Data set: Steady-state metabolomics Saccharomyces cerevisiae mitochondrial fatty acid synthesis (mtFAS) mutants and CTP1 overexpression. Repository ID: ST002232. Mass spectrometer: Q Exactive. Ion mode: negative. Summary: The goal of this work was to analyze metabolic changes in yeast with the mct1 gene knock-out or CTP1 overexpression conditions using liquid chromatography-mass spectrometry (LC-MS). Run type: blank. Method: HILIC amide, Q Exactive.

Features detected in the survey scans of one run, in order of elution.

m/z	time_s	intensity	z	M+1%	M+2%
108.021	77	5.5e6	-	-	-
104.026	77	4.6e6	-	-	-
255.100	77	4.6e6	-	-	-
132.021	77	4.5e6	-	-	-
187.074	77	4.4e6	-	-	-
144.044	77	4.3e6	-	-	-
185.047	77	4.3e6	-	-	-
146.056	77	4.0e6	-	-	-
144.021	77	4.0e6	-	-	-
158.055	77	3.9e6	-	-	-
150.031	77	3.9e6	-	-	-
118.005	77	3.8e6	-	-	-
235.074	77	3.5e6	-	-	-
145.016	77	3.3e6	-	-	-
197.058	77	3.2e6	-	-	-
135.031	77	3.1e6	-	-	-
124.015	77	3.1e6	-	-	-
102.010	77	2.9e6	-	-	-
171.031	77	2.7e6	-	-	-
167.036	77	2.7e6	-	-	-
263.105	77	2.6e6	-	-	-
227.069	77	2.5e6	-	-	-
133.016	77	2.5e6	-	-	-
130.029	77	2.4e6	-	-	-
97.005	77	2.4e6	-	-	-
187.099	77	2.3e6	-	-	-
147.057	77	2.3e6	-	-	-
269.115	77	2.3e6	-	-	-
198.042	77	2.3e6	-	-	-
317.126	77	2.2e6	-	-	-
103.018	77	2.1e6	-	-	-
239.069	77	2.0e6	-	-	-
183.031	77	1.9e6	-	-	-
238.073	77	1.8e6	-	-	-
197.047	77	1.7e6	-	-	-
133.056	77	1.7e6	-	-	-
185.058	77	1.6e6	-	-	-
289.095	77	1.5e6	-	-	-
173.058	77	1.5e6	-	-	-
157.016	77	1.5e6	-	-	-
213.053	77	1.5e6	-	-	-
165.042	77	1.4e6	-	-	-
101.000	77	1.3e6	-	-	-
188.047	77	1.3e6	-	-	-
253.121	78	3.1e6	-	-	-
122.056	78	2.1e6	-	-	-
251.069	78	1.7e6	-	-	-
184.052	78	1.6e6	-	-	-
92.029	78	1.5e6	-	-	-
137.060	78	1.4e6	-	-	-
134.000	78	1.3e6	-	-	-
174.050	78	1.3e6	-	-	-
124.056	79	1.3e6	-	-	-
223.074	79	9.0e6	-	-	-
239.105	79	8.6e6	-	-	-
214.073	79	7.7e6	-	-	-
216.089	79	7.6e6	-	-	-
170.047	79	7.5e6	-	-	-
227.105	79	6.9e6	1	12	-
266.116	79	6.6e6	1	13	-
201.078	79	6.4e6	-	-	-
224.094	79	6.2e6	-	-	-
264.100	79	6.2e6	-	-	-
200.058	79	5.9e6	-	-	-
181.052	79	5.9e6	-	-	-
141.021	79	5.9e6	-	-	-
251.105	79	5.8e6	1	15	-
199.074	79	5.8e6	-	-	-
249.089	79	5.7e6	-	-	-
222.078	79	5.6e6	-	-	-
228.089	79	5.6e6	-	-	-
158.036	79	5.6e6	-	-	-
134.073	79	5.5e6	-	-	-
81.046	79	5.4e6	-	-	-
278.116	79	5.0e6	-	-	-
241.084	79	5.0e6	-	-	-
201.089	79	4.9e6	-	-	-
238.085	79	4.7e6	-	-	-
243.100	79	4.7e6	-	-	-
229.084	79	4.5e6	-	-	-
276.100	79	4.3e6	-	-	-
235.074	79	4.2e6	-	-	-
250.085	79	4.1e6	-	-	-
255.100	79	3.9e6	-	-	-
197.058	79	3.9e6	-	-	-
144.021	79	3.9e6	-	-	-
279.111	79	3.8e6	-	-	-
267.100	79	3.8e6	-	-	-
170.072	79	3.8e6	-	-	-
226.073	79	3.8e6	-	-	-
132.061	79	3.8e6	-	-	-
213.078	79	3.7e6	-	-	-
131.041	79	3.7e6	-	-	-
305.127	79	3.7e6	-	-	-
208.063	79	3.7e6	-	-	-
282.111	79	3.6e6	-	-	-
203.094	79	3.6e6	-	-	-
191.094	79	3.5e6	-	-	-
241.121	79	3.5e6	-	-	-
176.083	79	3.4e6	-	-	-
